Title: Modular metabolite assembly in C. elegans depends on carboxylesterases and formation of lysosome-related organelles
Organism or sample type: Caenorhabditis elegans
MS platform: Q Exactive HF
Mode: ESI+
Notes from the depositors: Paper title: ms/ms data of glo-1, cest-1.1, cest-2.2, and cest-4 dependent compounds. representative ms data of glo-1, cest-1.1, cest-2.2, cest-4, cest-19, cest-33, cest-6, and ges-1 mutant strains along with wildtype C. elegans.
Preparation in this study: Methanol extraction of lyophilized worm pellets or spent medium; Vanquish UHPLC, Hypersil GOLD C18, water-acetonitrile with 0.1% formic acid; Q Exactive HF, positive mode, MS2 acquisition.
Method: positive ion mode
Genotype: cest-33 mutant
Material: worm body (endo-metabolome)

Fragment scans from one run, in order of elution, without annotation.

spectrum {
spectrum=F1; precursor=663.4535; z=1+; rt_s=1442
495.2656 = 100
327.0780 = 80
551.3281 = 74
57.0702 = 33
383.1405 = 32
607.3907 = 22
439.2032 = 19
251.0467 = 9
147.1167 = 4
}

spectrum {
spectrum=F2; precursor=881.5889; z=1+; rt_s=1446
341.1359 = 100
409.1984 = 50
881.5858 = 27
863.5784 = 21
849.5629 = 20
423.2140 = 15
257.0783 = 8
577.3134 = 8
831.5521 = 8
645.3759 = 7
}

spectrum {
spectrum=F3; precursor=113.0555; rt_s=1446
83.0485 = 100
55.0546 = 13
95.0457 = 10
67.0545 = 9
113.0555 = 5
85.0636 = 4
}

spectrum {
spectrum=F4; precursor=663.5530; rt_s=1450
663.5527 = 100
495.2656 = 26
327.0780 = 25
551.3281 = 19
383.1405 = 10
57.0702 = 9
439.2032 = 5
607.3907 = 5
603.5317 = 4
251.0466 = 2
}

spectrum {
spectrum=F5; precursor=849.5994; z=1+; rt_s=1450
849.5991 = 100
341.1360 = 66
831.5892 = 20
423.2141 = 13
315.1201 = 5
666.4572 = 4
327.1201 = 3
}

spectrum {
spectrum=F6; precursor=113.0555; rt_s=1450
83.0485 = 100
55.0546 = 15
67.0544 = 11
95.0457 = 10
113.0555 = 6
}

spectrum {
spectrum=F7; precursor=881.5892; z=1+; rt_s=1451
341.1360 = 100
881.5884 = 54
863.5784 = 40
409.1984 = 33
849.5629 = 27
423.2141 = 19
613.3860 = 17
545.3235 = 16
218.0549 = 12
257.0782 = 12
}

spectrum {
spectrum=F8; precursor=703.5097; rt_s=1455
635.5217 = 100
90.9740 = 21
226.9514 = 9
}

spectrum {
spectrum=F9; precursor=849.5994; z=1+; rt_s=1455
849.5992 = 100
341.1361 = 67
831.5894 = 20
423.2142 = 13
315.1203 = 6
666.4572 = 6
327.1203 = 3
}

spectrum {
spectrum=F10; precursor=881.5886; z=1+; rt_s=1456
341.1361 = 100
881.5884 = 57
863.5787 = 31
849.5626 = 17
409.1988 = 17
613.3864 = 16
423.2142 = 14
681.4486 = 12
577.3134 = 11
545.3239 = 11
}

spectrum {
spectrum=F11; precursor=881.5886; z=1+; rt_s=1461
881.5875 = 100
545.3235 = 88
341.1360 = 82
863.5786 = 62
613.3860 = 60
577.3132 = 49
229.1198 = 32
533.3964 = 28
849.5618 = 26
477.2612 = 23
}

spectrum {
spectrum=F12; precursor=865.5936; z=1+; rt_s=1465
865.5923 = 100
847.5835 = 54
477.2609 = 21
789.5416 = 19
545.3234 = 19
409.1983 = 16
833.5677 = 14
807.5521 = 12
765.5057 = 12
613.3857 = 9
}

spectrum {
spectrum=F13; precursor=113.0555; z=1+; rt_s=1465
83.0485 = 100
95.0457 = 13
55.0546 = 12
67.0544 = 10
113.0555 = 7
85.0635 = 6
}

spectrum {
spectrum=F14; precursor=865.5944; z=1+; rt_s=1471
865.5928 = 100
847.5838 = 50
409.1984 = 28
477.2610 = 17
697.4434 = 15
833.5672 = 9
789.5419 = 8
765.5059 = 8
613.3857 = 6
545.3234 = 6
}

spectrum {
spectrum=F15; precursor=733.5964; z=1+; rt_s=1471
733.5945 = 100
665.5593 = 13
673.5735 = 11
90.9740 = 2
664.5555 = 1
57.0702 = 1
421.3076 = 1
}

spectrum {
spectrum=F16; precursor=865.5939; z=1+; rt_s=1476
865.5924 = 100
847.5834 = 52
409.1984 = 26
697.4431 = 12
765.5057 = 12
477.2610 = 11
833.5677 = 11
681.4479 = 9
257.0783 = 6
629.3807 = 5
}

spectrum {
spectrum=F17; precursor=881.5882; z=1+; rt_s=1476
881.5886 = 100
341.1361 = 100
477.2612 = 57
863.5787 = 49
847.5840 = 15
645.3760 = 14
749.5107 = 14
849.5615 = 13
509.2511 = 13
257.0785 = 12
}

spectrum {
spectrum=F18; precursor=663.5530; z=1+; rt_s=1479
663.5526 = 100
495.2656 = 21
327.0780 = 21
551.3281 = 14
57.0702 = 8
383.1406 = 7
439.2031 = 5
607.3908 = 4
603.5321 = 3
251.0467 = 2
}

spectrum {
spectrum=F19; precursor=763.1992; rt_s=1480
91.0547 = 100
73.0469 = 40
356.0697 = 36
357.0663 = 35
114.0700 = 35
225.0429 = 34
355.0698 = 33
285.0096 = 26
299.0616 = 25
358.0662 = 21
}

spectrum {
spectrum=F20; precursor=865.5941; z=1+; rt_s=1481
865.5924 = 100
847.5837 = 48
789.5419 = 21
833.5679 = 14
629.3808 = 10
409.1984 = 9
807.5526 = 8
477.2610 = 7
765.5059 = 7
257.0783 = 5
}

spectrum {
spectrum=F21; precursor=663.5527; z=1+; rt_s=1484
663.5529 = 100
495.2658 = 44
327.0781 = 40
551.3283 = 30
383.1406 = 15
57.0703 = 15
439.2033 = 10
607.3910 = 10
251.0468 = 4
603.5319 = 3
}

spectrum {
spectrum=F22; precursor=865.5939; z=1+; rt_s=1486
865.5931 = 100
847.5840 = 37
789.5422 = 25
409.1986 = 21
629.3810 = 10
807.5529 = 8
517.4017 = 6
833.5677 = 5
257.0784 = 5
341.1359 = 5
}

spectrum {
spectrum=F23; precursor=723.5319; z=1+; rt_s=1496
421.3076 = 100
723.5321 = 35
462.3341 = 6
}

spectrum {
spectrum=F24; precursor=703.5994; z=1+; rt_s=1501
703.5995 = 100
226.9514 = 13
90.9740 = 12
227.9547 = 5
158.9640 = 4
635.5217 = 4
363.9298 = 1
362.9263 = 1
91.9772 = 1
159.9675 = 1
}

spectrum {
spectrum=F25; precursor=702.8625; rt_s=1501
226.9514 = 100
90.9740 = 72
158.9641 = 25
362.9262 = 9
}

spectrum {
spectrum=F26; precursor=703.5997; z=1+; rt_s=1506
703.5995 = 100
226.9514 = 14
90.9740 = 13
227.9547 = 6
158.9641 = 4
635.5217 = 2
159.9675 = 1
91.9773 = 1
363.9295 = 1
362.9266 = 1
}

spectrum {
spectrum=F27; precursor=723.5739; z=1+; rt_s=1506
723.5732 = 100
421.3075 = 42
593.5112 = 2
462.3343 = 2
}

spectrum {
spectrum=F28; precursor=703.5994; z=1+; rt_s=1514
703.5995 = 100
226.9514 = 12
90.9740 = 11
227.9547 = 5
158.9641 = 3
91.9772 = 1
159.9674 = 1
362.9265 = 1
635.5220 = 1
363.9299 = 1
}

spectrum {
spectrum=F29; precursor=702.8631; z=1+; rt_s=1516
226.9515 = 100
90.9740 = 74
158.9641 = 25
362.9263 = 10
}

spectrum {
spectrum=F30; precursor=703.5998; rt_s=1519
703.5996 = 100
226.9514 = 16
90.9740 = 14
227.9548 = 6
499.3732 = 5
158.9641 = 5
273.1800 = 3
91.9772 = 1
362.9259 = 1
363.9294 = 1
}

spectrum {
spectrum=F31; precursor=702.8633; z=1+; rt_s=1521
226.9514 = 100
90.9740 = 74
158.9641 = 26
362.9261 = 9
499.3731 = 8
}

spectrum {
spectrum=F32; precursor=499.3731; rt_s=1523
273.1801 = 100
90.9740 = 42
226.9515 = 28
158.9641 = 20
499.3733 = 11
271.1644 = 7
314.2066 = 5
}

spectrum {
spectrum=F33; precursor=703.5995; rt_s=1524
703.5995 = 100
499.3730 = 31
273.1800 = 17
90.9740 = 16
226.9514 = 16
227.9548 = 6
158.9641 = 5
91.9772 = 2
159.9674 = 1
}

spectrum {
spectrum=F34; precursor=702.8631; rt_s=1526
226.9514 = 100
90.9740 = 70
158.9641 = 26
499.3732 = 9
362.9263 = 9
}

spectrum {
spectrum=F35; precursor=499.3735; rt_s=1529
90.9740 = 100
226.9514 = 70
273.1800 = 64
158.9641 = 51
499.3737 = 5
271.1643 = 5
}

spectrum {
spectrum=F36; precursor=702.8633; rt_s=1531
226.9514 = 100
90.9740 = 74
158.9641 = 26
362.9263 = 10
}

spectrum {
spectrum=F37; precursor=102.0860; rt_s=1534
102.0862 = 100
58.0655 = 37
59.0733 = 33
74.0965 = 12
87.0660 = 11
60.0811 = 5
72.0809 = 3
74.0602 = 2
}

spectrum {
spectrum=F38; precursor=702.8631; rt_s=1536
226.9515 = 100
90.9740 = 70
158.9641 = 26
362.9263 = 10
294.9389 = 4
}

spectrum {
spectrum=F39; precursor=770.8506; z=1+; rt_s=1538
226.9515 = 100
90.9740 = 76
158.9642 = 30
362.9264 = 18
294.9391 = 6
}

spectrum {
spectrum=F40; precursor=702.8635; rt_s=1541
226.9515 = 100
90.9740 = 69
158.9641 = 25
362.9263 = 10
294.9390 = 4
}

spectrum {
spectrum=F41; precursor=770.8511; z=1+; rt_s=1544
226.9515 = 100
90.9740 = 74
158.9642 = 29
362.9264 = 18
294.9391 = 6
}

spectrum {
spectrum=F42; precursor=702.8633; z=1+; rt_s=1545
226.9516 = 100
90.9740 = 70
158.9642 = 26
362.9265 = 10
}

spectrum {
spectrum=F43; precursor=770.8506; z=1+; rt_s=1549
226.9514 = 100
90.9740 = 78
158.9641 = 29
362.9262 = 19
294.9389 = 6
}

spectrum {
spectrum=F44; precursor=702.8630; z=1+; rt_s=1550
226.9514 = 100
90.9740 = 72
158.9641 = 25
362.9262 = 9
}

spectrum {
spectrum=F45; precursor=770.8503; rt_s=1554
226.9513 = 100
90.9739 = 76
158.9640 = 31
362.9261 = 19
294.9389 = 5
}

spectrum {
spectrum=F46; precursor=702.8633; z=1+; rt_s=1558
226.9515 = 100
90.9740 = 69
158.9642 = 23
362.9264 = 10
}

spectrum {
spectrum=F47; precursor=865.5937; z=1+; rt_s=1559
865.5925 = 100
847.5837 = 46
697.4435 = 27
833.5674 = 22
629.3809 = 18
477.2612 = 13
765.5056 = 12
493.2561 = 11
509.2872 = 9
577.3496 = 8
}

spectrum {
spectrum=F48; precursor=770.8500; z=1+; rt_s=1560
226.9514 = 100
90.9740 = 71
158.9641 = 28
362.9263 = 19
294.9390 = 6
}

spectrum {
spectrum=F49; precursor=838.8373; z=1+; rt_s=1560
226.9514 = 100
90.9740 = 84
158.9641 = 46
362.9262 = 46
430.9137 = 15
294.9389 = 11
}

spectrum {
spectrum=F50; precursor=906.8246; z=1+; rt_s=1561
226.9514 = 100
90.9740 = 88
362.9263 = 51
158.9641 = 50
430.9138 = 24
294.9389 = 12
}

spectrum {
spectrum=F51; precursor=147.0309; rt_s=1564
124.0132 = 100
123.9626 = 33
147.0310 = 13
64.9275 = 13
}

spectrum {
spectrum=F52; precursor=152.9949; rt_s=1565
111.9642 = 100
70.9419 = 80
129.9780 = 24
88.9504 = 17
70.9580 = 10
152.9948 = 9
}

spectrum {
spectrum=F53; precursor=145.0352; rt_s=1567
121.9634 = 100
62.9293 = 36
122.0165 = 22
103.9502 = 9
}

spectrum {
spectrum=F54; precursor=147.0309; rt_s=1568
124.0132 = 100
123.9626 = 39
64.9275 = 12
147.0310 = 6
}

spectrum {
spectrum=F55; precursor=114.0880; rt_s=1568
72.9372 = 100
114.0880 = 49
90.9450 = 19
79.0542 = 6
69.0700 = 5
96.0772 = 5
}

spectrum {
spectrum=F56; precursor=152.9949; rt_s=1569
111.9642 = 100
70.9419 = 78
129.9780 = 25
88.9504 = 17
70.9580 = 12
152.9949 = 6
}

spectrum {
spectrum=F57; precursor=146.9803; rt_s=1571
124.0132 = 100
123.9626 = 40
64.9275 = 16
142.0256 = 4
}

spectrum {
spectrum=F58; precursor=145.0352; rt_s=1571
121.9635 = 100
62.9293 = 35
122.0166 = 21
103.9503 = 6
}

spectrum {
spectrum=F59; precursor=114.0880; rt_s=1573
72.9373 = 100
114.0881 = 55
90.9450 = 20
79.0543 = 7
69.0701 = 5
96.0773 = 4
}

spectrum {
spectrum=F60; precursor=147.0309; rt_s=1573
124.0131 = 100
123.9626 = 48
64.9275 = 17
147.0309 = 7
105.9491 = 5
122.0164 = 4
142.0255 = 4
}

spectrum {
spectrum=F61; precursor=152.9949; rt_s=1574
111.9642 = 100
70.9419 = 85
129.9780 = 25
88.9504 = 19
70.9580 = 11
152.9950 = 4
}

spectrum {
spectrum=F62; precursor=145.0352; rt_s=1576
121.9635 = 100
62.9293 = 40
122.0166 = 31
103.9503 = 10
}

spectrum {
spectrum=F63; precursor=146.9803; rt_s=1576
124.0131 = 100
123.9626 = 55
64.9275 = 26
105.9492 = 4
}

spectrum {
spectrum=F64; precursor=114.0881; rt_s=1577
72.9373 = 100
114.0881 = 62
90.9451 = 19
79.0542 = 7
96.0773 = 5
69.0701 = 4
}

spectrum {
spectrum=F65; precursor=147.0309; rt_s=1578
124.0131 = 100
123.9626 = 65
64.9275 = 21
122.0167 = 6
105.9492 = 5
142.0256 = 4
}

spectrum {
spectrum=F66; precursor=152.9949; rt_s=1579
111.9642 = 100
70.9419 = 79
129.9780 = 25
88.9504 = 19
70.9580 = 15
97.0605 = 6
107.0808 = 5
152.9949 = 4
}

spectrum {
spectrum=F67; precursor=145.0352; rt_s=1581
121.9635 = 100
122.0166 = 45
62.9293 = 31
103.9502 = 12
60.9868 = 4
}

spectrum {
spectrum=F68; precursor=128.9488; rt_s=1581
128.9489 = 100
55.9348 = 100
87.9426 = 58
69.9341 = 53
105.9504 = 46
123.9639 = 25
70.9420 = 16
88.9665 = 15
55.0546 = 11
69.0701 = 10
}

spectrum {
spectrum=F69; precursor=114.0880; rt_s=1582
72.9372 = 100
114.0880 = 52
90.9450 = 19
79.0543 = 7
69.0701 = 6
96.0772 = 5
}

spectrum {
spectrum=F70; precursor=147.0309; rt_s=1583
124.0132 = 100
123.9626 = 54
64.9275 = 20
91.0516 = 5
147.0309 = 5
105.9492 = 5
142.0257 = 4
}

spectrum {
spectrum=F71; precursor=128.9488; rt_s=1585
55.9348 = 100
128.9489 = 98
87.9426 = 48
105.9504 = 40
69.9341 = 36
123.9640 = 14
88.9665 = 14
70.9420 = 13
83.0850 = 10
55.0546 = 7
}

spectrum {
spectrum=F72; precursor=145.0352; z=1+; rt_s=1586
121.9635 = 100
122.0166 = 65
62.9293 = 31
84.9584 = 9
99.0396 = 8
103.9502 = 7
97.0033 = 5
}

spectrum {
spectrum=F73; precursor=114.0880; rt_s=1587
72.9372 = 100
114.0880 = 67
90.9450 = 20
79.0543 = 10
96.0772 = 6
69.0700 = 5
}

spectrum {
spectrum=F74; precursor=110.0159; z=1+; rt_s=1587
87.0021 = 100
77.9988 = 24
82.0645 = 15
68.0578 = 9
96.0058 = 7
82.0362 = 7
68.9824 = 6
68.9523 = 6
104.9987 = 5
67.0544 = 4
}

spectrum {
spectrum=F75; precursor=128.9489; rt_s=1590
128.9489 = 100
55.9348 = 96
87.9426 = 52
105.9504 = 35
69.9342 = 35
123.9639 = 17
70.9419 = 14
88.9665 = 13
55.0546 = 10
69.0701 = 8
}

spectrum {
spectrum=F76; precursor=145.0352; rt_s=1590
122.0166 = 100
121.9635 = 94
62.9293 = 33
99.0397 = 24
84.9585 = 15
103.9502 = 8
71.0493 = 6
97.0034 = 5
85.0271 = 5
69.0336 = 5
}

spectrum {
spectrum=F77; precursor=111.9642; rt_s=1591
70.9419 = 100
88.9504 = 36
70.0653 = 24
70.9580 = 17
111.9642 = 11
88.9999 = 9
98.0029 = 8
94.0617 = 6
67.0545 = 5
}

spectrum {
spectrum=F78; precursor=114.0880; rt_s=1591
72.9372 = 100
114.0880 = 70
90.9450 = 18
79.0542 = 9
69.0700 = 7
96.0772 = 6
}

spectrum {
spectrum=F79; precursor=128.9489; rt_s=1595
128.9488 = 100
55.9348 = 93
87.9426 = 49
105.9504 = 43
69.9341 = 32
123.9639 = 24
55.0546 = 14
70.9419 = 14
88.9664 = 14
83.0849 = 13
}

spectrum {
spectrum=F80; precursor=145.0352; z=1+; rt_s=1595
122.0166 = 100
121.9635 = 85
99.0397 = 32
62.9294 = 27
84.9585 = 25
71.0493 = 11
85.0272 = 10
69.0337 = 8
127.0371 = 6
97.0034 = 6
}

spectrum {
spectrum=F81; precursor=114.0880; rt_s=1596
72.9373 = 100
114.0880 = 88
90.9450 = 21
79.0543 = 11
69.0701 = 7
96.0773 = 7
97.0606 = 4
}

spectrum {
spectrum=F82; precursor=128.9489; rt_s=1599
55.9347 = 100
128.9488 = 96
87.9426 = 47
105.9504 = 44
69.9341 = 39
123.9639 = 21
83.0849 = 18
70.9419 = 16
69.0700 = 16
88.9664 = 14
}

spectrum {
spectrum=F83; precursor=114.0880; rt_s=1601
114.0880 = 100
72.9372 = 95
90.9450 = 19
79.0542 = 12
69.0701 = 10
96.0772 = 6
}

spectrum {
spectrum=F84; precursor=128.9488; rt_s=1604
128.9489 = 100
55.9348 = 77
87.9426 = 52
105.9504 = 38
69.9342 = 34
83.0849 = 15
123.9640 = 13
88.9665 = 12
55.0546 = 11
70.9419 = 11
}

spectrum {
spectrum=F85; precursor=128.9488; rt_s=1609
55.9348 = 100
128.9489 = 97
87.9426 = 48
69.9341 = 38
105.9505 = 38
88.9665 = 18
123.9639 = 18
55.0546 = 17
83.0850 = 16
69.0701 = 12
}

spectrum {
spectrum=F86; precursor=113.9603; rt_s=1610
72.9372 = 100
90.9450 = 19
79.0542 = 14
96.0772 = 11
69.0701 = 11
113.9604 = 9
}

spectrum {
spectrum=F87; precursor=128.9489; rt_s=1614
128.9488 = 100
55.9348 = 98
87.9426 = 58
105.9504 = 48
69.9341 = 36
83.0849 = 22
123.9639 = 21
55.0546 = 20
88.9664 = 17
69.0701 = 13
}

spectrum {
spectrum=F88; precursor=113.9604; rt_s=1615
72.9372 = 100
90.9450 = 20
79.0542 = 14
69.0700 = 12
96.0772 = 10
113.9604 = 9
}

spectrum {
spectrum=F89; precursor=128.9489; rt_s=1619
128.9488 = 100
55.9348 = 93
87.9426 = 58
69.9341 = 36
105.9505 = 33
83.0849 = 20
69.0700 = 18
70.9420 = 15
88.9664 = 15
123.9639 = 13
}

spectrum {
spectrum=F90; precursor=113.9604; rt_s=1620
72.9372 = 100
90.9450 = 22
79.0542 = 19
69.0701 = 16
96.0772 = 11
113.9604 = 11
97.0605 = 6
}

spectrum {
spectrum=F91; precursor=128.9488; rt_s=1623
128.9489 = 100
55.9348 = 89
87.9426 = 45
105.9504 = 34
69.9342 = 30
83.0849 = 20
55.0546 = 19
69.0701 = 19
123.9639 = 15
88.9664 = 14
}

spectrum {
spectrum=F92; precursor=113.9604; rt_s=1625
72.9372 = 100
79.0542 = 20
90.9450 = 18
69.0700 = 14
96.0772 = 13
113.9603 = 10
}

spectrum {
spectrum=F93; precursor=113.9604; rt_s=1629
72.9373 = 100
79.0543 = 23
90.9450 = 18
69.0701 = 18
96.0773 = 15
113.9604 = 11
97.0605 = 4
}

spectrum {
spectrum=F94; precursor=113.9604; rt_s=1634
72.9373 = 100
79.0543 = 24
90.9451 = 20
69.0701 = 19
96.0773 = 15
113.9604 = 10
97.0606 = 5
}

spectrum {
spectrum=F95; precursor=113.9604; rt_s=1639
72.9373 = 100
79.0543 = 27
90.9451 = 23
69.0701 = 19
96.0773 = 15
113.9604 = 12
97.0606 = 4
}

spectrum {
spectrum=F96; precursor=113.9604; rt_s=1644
72.9372 = 100
79.0542 = 30
69.0700 = 23
90.9450 = 20
96.0772 = 18
113.9604 = 12
97.0605 = 4
}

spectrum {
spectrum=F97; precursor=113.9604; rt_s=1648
72.9372 = 100
79.0542 = 28
96.0772 = 22
69.0700 = 22
90.9450 = 20
113.9603 = 10
97.0605 = 6
}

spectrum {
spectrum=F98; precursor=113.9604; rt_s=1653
72.9372 = 100
79.0542 = 25
90.9450 = 22
69.0701 = 21
96.0772 = 18
113.9604 = 12
97.0606 = 6
}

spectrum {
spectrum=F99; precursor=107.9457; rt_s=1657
71.9294 = 100
107.9457 = 87
89.9373 = 64
80.0495 = 61
72.9372 = 27
90.9450 = 13
96.0408 = 7
}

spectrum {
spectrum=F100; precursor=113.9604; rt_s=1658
72.9372 = 100
79.0542 = 30
69.0701 = 22
96.0772 = 20
90.9450 = 17
113.9604 = 10
97.0606 = 8
}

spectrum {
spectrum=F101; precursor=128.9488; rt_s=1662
128.9488 = 100
55.9348 = 94
87.9426 = 59
105.9504 = 47
83.0849 = 32
69.9341 = 32
69.0701 = 28
55.0546 = 28
88.9664 = 20
123.9639 = 13
}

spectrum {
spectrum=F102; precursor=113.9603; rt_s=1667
72.9372 = 100
79.0542 = 35
96.0772 = 23
69.0700 = 23
90.9450 = 20
113.9603 = 13
97.0605 = 7
}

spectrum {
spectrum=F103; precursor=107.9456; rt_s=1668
71.9294 = 100
107.9456 = 87
89.9372 = 86
80.0494 = 68
72.9372 = 30
90.9450 = 15
93.0538 = 5
}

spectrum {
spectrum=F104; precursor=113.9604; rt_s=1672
72.9372 = 100
79.0542 = 44
69.0700 = 30
96.0772 = 26
90.9450 = 23
113.9603 = 14
97.0605 = 7
}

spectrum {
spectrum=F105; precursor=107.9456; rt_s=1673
71.9294 = 100
107.9456 = 89
89.9372 = 78
80.0494 = 62
72.9372 = 33
90.9450 = 12
93.0539 = 4
}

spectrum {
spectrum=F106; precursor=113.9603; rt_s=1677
72.9372 = 100
79.0543 = 35
69.0701 = 28
96.0772 = 24
90.9450 = 17
113.9604 = 11
97.0605 = 7
72.0809 = 5
68.0497 = 5
86.0952 = 4
}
